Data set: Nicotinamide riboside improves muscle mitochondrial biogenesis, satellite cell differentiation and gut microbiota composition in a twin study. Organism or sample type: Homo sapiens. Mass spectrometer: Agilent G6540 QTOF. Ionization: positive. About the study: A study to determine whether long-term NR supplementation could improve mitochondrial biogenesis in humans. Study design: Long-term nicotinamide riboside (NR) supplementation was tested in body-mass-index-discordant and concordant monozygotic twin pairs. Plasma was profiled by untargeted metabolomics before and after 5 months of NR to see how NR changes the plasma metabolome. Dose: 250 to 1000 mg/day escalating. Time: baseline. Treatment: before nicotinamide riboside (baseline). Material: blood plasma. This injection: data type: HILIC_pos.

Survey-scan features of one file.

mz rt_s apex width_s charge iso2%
556.442 233 1.7e3 57 1 -
181.133 233 5.7e2 16 - -
281.090 233 4.9e2 11 - -
188.140 233 4.5e2 5 - -
350.326 234 2.1e3 70 - -
333.300 234 9.0e2 23 - -
162.126 234 5.5e2 7 - -
396.359 234 4.4e2 8 - -
225.122 234 3.7e2 7 - -
364.341 234 1.5e3 43 - -
391.343 234 6.2e2 25 - -
923.017 234 6.0e2 10 - -
538.539 234 4.3e2 13 - -
139.050 235 4.8e2 28 - -
440.384 235 4.4e2 7 - -
385.351 235 3.8e2 9 - -
181.171 236 4.7e2 4 - -
195.149 236 4.6e2 10 - -
497.423 236 8.1e2 35 - -
199.130 236 7.2e2 17 - -
688.518 236 6.3e2 12 - -
206.190 236 3.7e2 7 - -
424.363 237 2.2e3 68 - -
663.453 237 2.1e3 32 - -
384.348 237 1.2e3 30 - -
146.117 237 1.1e3 4 - -
289.292 237 6.2e2 13 - -
195.185 237 5.7e2 29 - -
312.326 238 9.3e2 40 - -
266.224 238 7.5e2 12 - -
237.233 238 6.6e2 21 - -
172.098 238 4.4e2 5 - -
308.295 238 1.5e3 30 1 -
584.474 238 1.5e3 31 - -
136.112 238 1.1e3 11 - -
244.263 238 3.9e2 5 - -
251.151 238 3.9e2 6 - -
227.210 238 3.8e2 4 - -
468.390 239 2.2e3 63 1 -
228.196 239 2.0e3 62 - -
336.312 239 1.0e3 8 - -
378.324 239 6.5e2 22 - -
181.168 239 6.2e2 6 - -
358.090 239 5.9e2 4 - -
208.133 239 5.7e2 9 - -
175.144 239 5.3e2 5 - -
89.059 239 5.1e2 4 - -
392.290 239 4.5e2 7 - -
542.429 239 3.8e2 15 - -
453.343 239 3.8e2 4 - -
131.162 239 6.6e2 2 - -
365.344 239 6.5e2 11 - -
98.919 239 5.2e2 16 - -
133.076 239 4.8e2 6 - -
243.132 239 4.3e2 4 - -
141.066 239 4.1e2 9 - -
440.354 239 4.0e2 4 - -
372.269 239 3.8e2 7 - -
375.096 239 3.8e2 4 - -
227.156 240 6.8e2 4 - -
114.091 240 4.9e2 5 - -
538.534 240 4.7e2 4 - -
428.383 240 4.7e2 10 - -
758.570 240 4.1e2 7 - -
344.227 240 3.9e2 5 - -
629.502 240 3.9e2 11 - -
139.123 241 1.5e3 51 - -
157.170 241 5.4e2 11 - -
453.351 241 4.1e2 4 - -
672.521 241 4.1e2 4 - -
224.129 241 4.4e2 5 - -
327.201 241 4.1e2 8 - -
210.158 241 4.0e2 6 - -
205.154 242 1.8e3 8 - -
513.417 242 7.6e2 16 - -
628.497 242 7.0e2 23 - -
363.311 242 6.5e2 17 - -
337.140 242 6.2e2 13 - -
195.145 242 5.5e2 6 - -
179.088 242 4.3e2 6 - -
615.487 242 6.8e2 27 - -
356.076 242 4.9e2 9 - -
146.117 242 4.8e2 10 - -
316.321 243 6.2e2 42 - -
251.185 243 4.8e2 10 - -
227.175 244 1.3e3 16 - -
257.147 244 1.1e3 3 - -
658.509 244 9.7e2 53 - -
222.110 244 4.6e2 9 - -
111.091 244 4.6e2 16 - -
213.141 244 4.0e2 4 - -
181.170 244 3.8e2 13 - -
273.121 244 7.9e2 2 - -
309.226 244 5.6e2 9 - -
150.128 244 3.7e2 9 - -
212.144 245 1.1e3 44 - -
280.239 245 5.7e2 8 - -
347.313 245 5.4e2 9 - -
118.493 245 4.6e2 4 - -
528.441 245 4.6e2 6 - -
